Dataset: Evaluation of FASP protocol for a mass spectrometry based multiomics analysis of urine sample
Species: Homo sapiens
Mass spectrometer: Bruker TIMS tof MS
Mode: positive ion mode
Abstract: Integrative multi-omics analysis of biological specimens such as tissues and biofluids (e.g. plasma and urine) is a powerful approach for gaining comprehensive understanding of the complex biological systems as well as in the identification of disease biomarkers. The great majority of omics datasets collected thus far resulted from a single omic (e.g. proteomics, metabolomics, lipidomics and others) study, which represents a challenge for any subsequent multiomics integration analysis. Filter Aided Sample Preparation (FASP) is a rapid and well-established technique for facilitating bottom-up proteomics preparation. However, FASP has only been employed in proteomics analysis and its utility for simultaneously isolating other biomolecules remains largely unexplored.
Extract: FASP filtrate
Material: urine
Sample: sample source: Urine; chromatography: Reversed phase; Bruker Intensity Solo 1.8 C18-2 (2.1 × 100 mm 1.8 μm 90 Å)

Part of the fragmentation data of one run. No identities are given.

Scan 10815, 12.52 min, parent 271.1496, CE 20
High: 116.050,40.026,184.049
Mid: 142.903,172.174,203.202

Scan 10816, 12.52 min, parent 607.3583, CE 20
High: 607.360
Mid: 290.177,535.886
Low: 167.042,317.074,409.019,521.298,548.122,497.044,603.594,74.108,105.866,145.856,171.824

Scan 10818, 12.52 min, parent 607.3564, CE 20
High: 607.357
Mid: 433.795,43.055
Low: 337.271,586.308,177.114,463.247,495.223,85.049,92.004,135.122,183.866,207.968,208.937

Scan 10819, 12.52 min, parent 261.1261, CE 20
High: 261.128,43.053
Mid: 144.992,174.853,199.067

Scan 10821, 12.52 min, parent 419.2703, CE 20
High: 419.272
Mid: 247.241,61.040,109.099,158.024,108.044,183.113,135.113,301.214,411.304,323.180,342.862,239.196
Low: 62.005

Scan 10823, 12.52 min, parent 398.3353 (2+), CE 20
High: 45.032,264.264
Mid: 55.054,53.037,153.070,165.088,87.100,45.044,57.069,478.330,274.988,178.028,121.062,262.249

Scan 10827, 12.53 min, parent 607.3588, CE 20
High: 607.359
Mid: 69.074,383.310,274.933
Low: 301.175,327.848,485.150,575.022,527.282,464.249,605.542,546.198,464.277,425.046

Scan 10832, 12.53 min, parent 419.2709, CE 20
High: 419.274
Mid: 216.988,150.023,53.038,169.003,262.887,141.032,151.145,175.109,395.139,57.070,166.093,136.987,98.984

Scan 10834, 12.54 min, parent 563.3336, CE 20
High: 563.334
Low: 325.160,306.850,223.144,408.208,321.206,419.212,544.355,469.764,73.946,108.103,146.145,154.844,237.786

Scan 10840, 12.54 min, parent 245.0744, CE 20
High: 167.041,62.061,219.080,71.085
Mid: 42.201,51.171,54.978,62.253,64.122,80.528,85.107,92.258,118.801,152.519

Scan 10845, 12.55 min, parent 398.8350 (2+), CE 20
High: 184.071,121.064,41.038,71.085
Mid: 57.069,45.034,56.964,176.921,67.055,72.088,264.266,133.088,43.053,124.997

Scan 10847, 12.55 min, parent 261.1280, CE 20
High: 43.017,46.015,171.029
Low: 60.967,123.129,127.052,208.814,228.290

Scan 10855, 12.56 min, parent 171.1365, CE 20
High: 46.065,71.049,47.056,66.972,66.982,92.972,95.920,105.091,156.055

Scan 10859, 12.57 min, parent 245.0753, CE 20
High: 129.068,78.883,81.950,91.051,127.042,144.004,147.141,178.127,207.252

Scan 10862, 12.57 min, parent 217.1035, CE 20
High: 56.943,217.101,51.939,144.078,158.094
Mid: 163.875,171.149,174.006,206.929

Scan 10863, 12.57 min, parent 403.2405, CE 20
High: 403.240,43.054,135.070,207.174,245.096,43.059,305.228,329.231,283.057,283.254
Mid: 75.064,167.159,177.899,254.859

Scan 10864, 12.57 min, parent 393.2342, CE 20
High: 57.070,184.069,155.007
Mid: 265.268,279.194,124.999,237.231,108.078,41.038,55.057,86.093,264.263,173.056,354.366

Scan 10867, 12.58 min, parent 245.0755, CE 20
High: 57.070,61.039,211.067,55.062
Mid: 45.599,46.281,47.892,79.945,84.433,93.497,99.668,104.782,132.578,163.617

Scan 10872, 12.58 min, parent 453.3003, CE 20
High: 171.136
Mid: 71.083,300.044,61.038,81.069,426.806,45.035,333.137,112.989,74.039,355.195,133.082,224.057,135.115

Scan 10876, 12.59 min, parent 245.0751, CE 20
High: 44.049,43.054,166.943
Mid: 44.956,46.860,65.422,65.947,72.055,85.898,90.506,96.892,104.885,109.927,116.781

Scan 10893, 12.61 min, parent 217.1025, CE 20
High: 55.055,72.042,158.971,156.079
Mid: 152.023,68.933,74.882,81.028,109.937,179.826,214.964

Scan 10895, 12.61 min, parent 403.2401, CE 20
High: 184.070,403.239,57.069,264.260
Mid: 175.013,246.998,350.259
Low: 88.118,103.998,183.832,194.913,225.275,273.011,313.984

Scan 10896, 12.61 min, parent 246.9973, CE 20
High: 246.996
Mid: 44.556,67.067,87.587,101.744,112.217,120.175,123.688,124.528,129.059,140.735,144.281,165.549,168.368

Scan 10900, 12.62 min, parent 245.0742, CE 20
High: 202.215,130.077,127.095,139.073
Mid: 52.026,99.054,147.929,222.195

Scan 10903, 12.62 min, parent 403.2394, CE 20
High: 403.239,183.910
Mid: 43.055,185.074,67.052,119.049,173.023,117.963,295.877,184.068
Low: 182.165,182.906,278.193,324.968

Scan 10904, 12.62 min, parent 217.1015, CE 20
High: 55.944,57.069,73.047,217.103,55.033
Mid: 164.152,177.796

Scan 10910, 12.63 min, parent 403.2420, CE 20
High: 403.239,260.145,126.020
Mid: 283.265,191.938,60.060,215.141
Low: 99.032,154.969,178.031,220.978,270.839,276.716,298.147

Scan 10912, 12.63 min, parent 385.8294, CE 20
High: 264.268,193.118,53.039,184.070,185.074,246.983,67.053,265.271
Mid: 250.156,67.932,106.060,185.862,192.852

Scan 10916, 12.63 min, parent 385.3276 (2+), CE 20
High: 124.997,55.017,236.232,184.071,580.311,265.268,269.193,81.069,262.251,241.191,367.244,120.941
Mid: 693.747,40.136

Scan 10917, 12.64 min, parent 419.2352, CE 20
High: 419.236,142.057,337.037,97.097,161.126,245.184,391.207
Mid: 177.208,198.196,203.919,308.218,351.799,361.009,401.448

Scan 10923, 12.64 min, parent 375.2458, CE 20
High: 375.248
Low: 299.157,256.038,45.982,108.090,133.914,185.217,304.375,349.721,356.834,372.206

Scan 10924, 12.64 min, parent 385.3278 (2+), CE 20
High: 264.266,184.071,387.231,73.027,98.983,105.070,166.106,237.241,387.172,165.163,199.164
Mid: 129.067,647.343,264.282

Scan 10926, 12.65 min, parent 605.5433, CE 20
High: 43.054,605.543,472.097,482.729
Mid: 123.042,503.195,287.898,283.150,333.722,509.058,556.179,228.000,545.231
Low: 82.073

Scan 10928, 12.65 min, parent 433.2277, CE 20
High: 198.930,184.077,167.010,433.229,55.052,147.115,177.924,290.123,291.023,382.255,169.107,372.289,187.037,354.163

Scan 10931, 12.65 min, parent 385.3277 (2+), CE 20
High: 184.071,375.254,69.034,69.069,117.957,138.052,311.175,264.281
Mid: 79.054,313.252,301.808,67.053,387.210,338.163

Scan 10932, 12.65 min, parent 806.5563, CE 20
High: 806.552,184.070,146.979,765.122,625.725,400.972
Mid: 784.562,123.115,208.066,418.722,469.263,686.237,623.496,772.468

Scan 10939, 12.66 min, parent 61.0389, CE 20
High: 46.384,51.838

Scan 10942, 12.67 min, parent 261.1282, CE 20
High: 261.131,97.972
Mid: 80.991,122.126,171.034,209.051,257.087

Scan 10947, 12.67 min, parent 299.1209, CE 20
High: 133.076,43.017,57.070,255.207,67.053,299.119
Mid: 45.362,49.633,50.329,51.582,55.689,57.546,61.400,76.754

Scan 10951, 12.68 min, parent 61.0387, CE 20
High: 41.791,47.764,58.415

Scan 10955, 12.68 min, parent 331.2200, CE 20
High: 331.220,54.938,211.146,253.212,241.114,84.024,153.068
Mid: 154.871,91.968,109.098,220.904,233.256,287.049

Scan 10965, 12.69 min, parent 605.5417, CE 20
High: 250.133,43.054,605.540,164.030,586.330,588.315,580.527,393.273
Mid: 577.935,144.100,155.874,182.825,231.775,239.987

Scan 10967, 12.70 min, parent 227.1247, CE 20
High: 45.034,46.064
Mid: 80.070,41.041

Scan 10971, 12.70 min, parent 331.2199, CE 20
High: 331.221,152.033,169.993,163.145,58.064,267.175,56.063
Mid: 133.062,188.854,245.953,132.901,270.058,205.077
Low: 122.880

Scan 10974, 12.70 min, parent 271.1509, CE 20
High: 41.037
Mid: 147.115,173.129,254.246,46.037,192.450,128.059
Low: 49.801,51.947,85.703,94.775,132.926,139.429,177.302

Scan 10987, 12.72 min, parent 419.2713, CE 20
High: 419.269
Mid: 352.168,155.008,341.278,92.124,298.900,124.998,109.960,185.006,134.998,344.970,145.098,206.039,293.132

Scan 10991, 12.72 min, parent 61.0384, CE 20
High: 41.267,44.184,50.228

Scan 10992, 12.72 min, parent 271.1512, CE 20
High: 151.940,150.101
Mid: 54.904,68.044,72.963,171.853,242.879,258.889

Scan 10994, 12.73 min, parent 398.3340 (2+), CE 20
High: 57.069,45.032,184.073,55.055,121.065,262.249,43.054,157.100,133.100,73.026,56.049,154.899,264.264
Mid: 233.183

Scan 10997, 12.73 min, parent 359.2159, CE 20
High: 359.211,71.049,131.083,223.885,342.260,341.030,304.946
Mid: 297.235,102.884,133.903,139.118,147.120,159.066,168.853

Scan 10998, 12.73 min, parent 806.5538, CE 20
High: 184.071,806.562,625.507,804.578,603.539,776.138,782.549,146.978,605.545,382.061
Mid: 542.476,695.180,137.130,626.516

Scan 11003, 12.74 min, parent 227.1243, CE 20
High: 75.027,45.033,183.079
Mid: 51.999,61.068,64.091,96.049,152.130,158.068

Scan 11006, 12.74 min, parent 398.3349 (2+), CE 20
High: 45.033,61.040
Mid: 43.054,57.069,184.069,41.038,133.098,177.107,111.079,309.193,478.312,121.064,216.090,194.181

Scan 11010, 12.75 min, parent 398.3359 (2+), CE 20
High: 57.069,45.033,43.054,184.072,264.262,370.241,43.018,121.071,71.085,126.000,98.987,189.163,211.094,44.049

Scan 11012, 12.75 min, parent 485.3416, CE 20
High: 45.033,360.207
Mid: 121.065,166.094,291.229,424.287,133.083,247.001,367.928,122.067,407.028,165.090,479.327,255.208

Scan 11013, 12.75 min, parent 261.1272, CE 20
High: 261.129
Mid: 139.056
Low: 67.987,78.948,137.049

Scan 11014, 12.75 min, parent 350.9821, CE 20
High: 45.033,149.977,129.068,288.163,226.023,61.038,176.978
Mid: 67.064,84.896,95.855,135.830,160.916,171.083,196.783

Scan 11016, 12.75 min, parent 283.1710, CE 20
High: 41.038,61.038,55.055,53.037,145.100,43.055,149.130
Mid: 93.067,158.105,180.905,247.130,58.073
Low: 41.973,53.755

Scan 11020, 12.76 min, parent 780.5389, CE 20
High: 184.071,780.539
Mid: 146.980,575.491,313.269,217.101,163.147,502.318,578.501,136.120,721.462,723.472,294.875,538.460

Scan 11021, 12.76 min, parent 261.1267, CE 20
High: 261.127
Mid: 142.935,118.941,189.135,132.088,141.956
Low: 40.034,101.858,226.243,235.123

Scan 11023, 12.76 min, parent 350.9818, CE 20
High: 45.033,184.070,271.093
Mid: 279.029,298.145,51.939,177.025,66.069,74.037,159.891,193.079,193.901,232.873,236.803

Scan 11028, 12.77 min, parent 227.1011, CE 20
High: 41.038,42.033,45.036
Mid: 46.772,50.585,57.620,70.019,75.982,139.974,161.485,201.913,215.794

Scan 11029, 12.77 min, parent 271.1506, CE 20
High: 57.069,53.001,211.126,43.064,93.068,215.137
Mid: 79.900,115.859,134.110,142.029,246.103,252.243

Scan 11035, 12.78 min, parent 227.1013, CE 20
High: 45.034,103.056
Mid: 58.069,64.980,77.954,103.998,129.159,148.894,186.913

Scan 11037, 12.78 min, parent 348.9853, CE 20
High: 135.117,261.045,53.936,166.870,272.977,274.975
Mid: 53.056,114.940,167.146,221.762,235.904,242.991,251.119,299.995

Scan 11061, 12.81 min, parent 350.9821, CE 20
High: 307.217,290.058,184.072,200.869,245.024,350.985
Mid: 335.292,65.061,137.993,210.070,223.805,265.112,273.180,342.056

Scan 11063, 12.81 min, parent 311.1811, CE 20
High: 43.054,265.184,55.017,40.027,59.029,45.032,135.042,57.069,58.072
Mid: 69.070,183.089,293.177,273.697
Low: 45.191

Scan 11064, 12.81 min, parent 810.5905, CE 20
High: 184.071
Mid: 810.586
Low: 603.528,808.562,626.516,120.965,136.046,61.780,598.577,808.990,466.231,626.581,262.253,597.481

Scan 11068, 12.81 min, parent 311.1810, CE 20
High: 45.032,43.017,265.176,41.038,179.140,61.039,57.070
Mid: 72.088,85.099,293.172,209.115,167.106,181.120,180.147

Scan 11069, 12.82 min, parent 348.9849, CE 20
High: 71.084,79.053,272.979,56.963,307.082,186.007,277.048,170.073,178.961,251.907,289.073
Mid: 204.171,325.053,47.927

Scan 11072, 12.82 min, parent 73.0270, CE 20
High: 57.943
Mid: 49.660,53.524,54.451,55.016,57.543

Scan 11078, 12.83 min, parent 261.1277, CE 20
High: 261.127,43.017
Mid: 163.977
Low: 40.994,48.997,52.944,76.944,84.012,119.100,126.939,134.005,202.038,232.968,233.045

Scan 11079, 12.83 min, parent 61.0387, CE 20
High: 48.401,54.792

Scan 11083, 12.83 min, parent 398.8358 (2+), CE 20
High: 43.054,184.070,45.033,85.100,46.037,57.070
Mid: 139.963,480.326,191.142,422.261,89.058,93.069,259.046,73.026

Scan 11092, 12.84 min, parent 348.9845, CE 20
High: 161.130,348.986,108.997,149.132,233.081
Mid: 59.924,62.042,110.036,128.007,205.228,282.947,297.301,308.063,314.190

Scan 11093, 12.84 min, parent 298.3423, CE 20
High: 298.343
Mid: 183.093,73.026,57.068,121.098
Low: 269.223,60.940,63.031,78.992,89.101,110.892,158.939,244.154,256.956

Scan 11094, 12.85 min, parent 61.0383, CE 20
High: 43.385,44.655,47.947,49.944,59.147

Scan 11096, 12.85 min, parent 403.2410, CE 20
High: 403.239
Mid: 303.211,121.105,175.011,342.202
Low: 350.268,57.039,75.938,83.045,121.838,128.830,143.859,236.204,304.778

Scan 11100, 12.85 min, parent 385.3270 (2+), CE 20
High: 184.071,80.945,41.038,56.050
Mid: 123.079,129.069,71.073,145.100,344.182,57.068,342.170,124.997,447.333,327.330

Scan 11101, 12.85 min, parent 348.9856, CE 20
High: 259.026,279.053,307.044,272.980
Mid: 77.013,98.052,189.981,322.674,335.893

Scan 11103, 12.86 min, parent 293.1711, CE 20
High: 69.069,83.047,81.066,166.085,293.172
Mid: 219.098,287.332,148.833,166.037,209.228,248.952

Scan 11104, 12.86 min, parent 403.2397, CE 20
High: 403.242,42.035,184.072,311.127,149.094,176.121,264.263,322.130,304.216
Mid: 184.091,76.949,95.125,112.914,256.004

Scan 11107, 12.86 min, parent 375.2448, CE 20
High: 375.245
Low: 276.045,279.056,297.128,80.946,119.084,70.956,323.236,296.123,181.084,316.165,60.043,62.889,95.130

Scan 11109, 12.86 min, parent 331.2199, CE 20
High: 331.225,57.934,137.067,190.061,83.021,273.094,159.079,213.090,91.054,231.076,270.149
Mid: 44.975,165.020,171.165

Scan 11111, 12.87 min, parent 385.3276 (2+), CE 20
High: 184.070,43.054,357.221,331.125,131.080,83.081,149.130,53.039,62.983,388.206,105.068,267.273,348.092,265.265

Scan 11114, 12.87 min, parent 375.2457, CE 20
High: 375.245
Mid: 347.162,272.780,296.115
Low: 171.852,51.918,124.118,236.745,261.262,286.134,290.345,355.108,356.223,358.796

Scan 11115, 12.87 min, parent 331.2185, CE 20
High: 331.223,41.039
Mid: 55.058,228.031,228.229
Low: 57.916,94.972,98.902,138.944,168.935,178.144,212.923,248.020,255.843

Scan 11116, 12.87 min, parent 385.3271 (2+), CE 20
High: 57.069,184.070,293.175,166.075,331.126,264.263,46.038
Mid: 236.236,60.082,324.320,265.270,308.893
Low: 43.626,43.973

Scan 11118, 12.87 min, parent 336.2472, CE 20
High: 336.249,236.982,262.044,182.076
Mid: 58.079,114.079,121.946,124.065,174.941,182.942,188.062,226.014,271.999,331.117

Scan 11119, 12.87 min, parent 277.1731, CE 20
High: 45.033,176.984,233.228,132.964,55.932
Mid: 125.879,145.007,163.987,195.867,203.117,253.255,258.207,269.021

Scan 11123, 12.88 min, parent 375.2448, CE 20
High: 375.245
Mid: 296.121
Low: 41.038,349.138,163.075,79.052,282.916,215.162,324.242,130.044,137.934,165.812,236.803,243.855
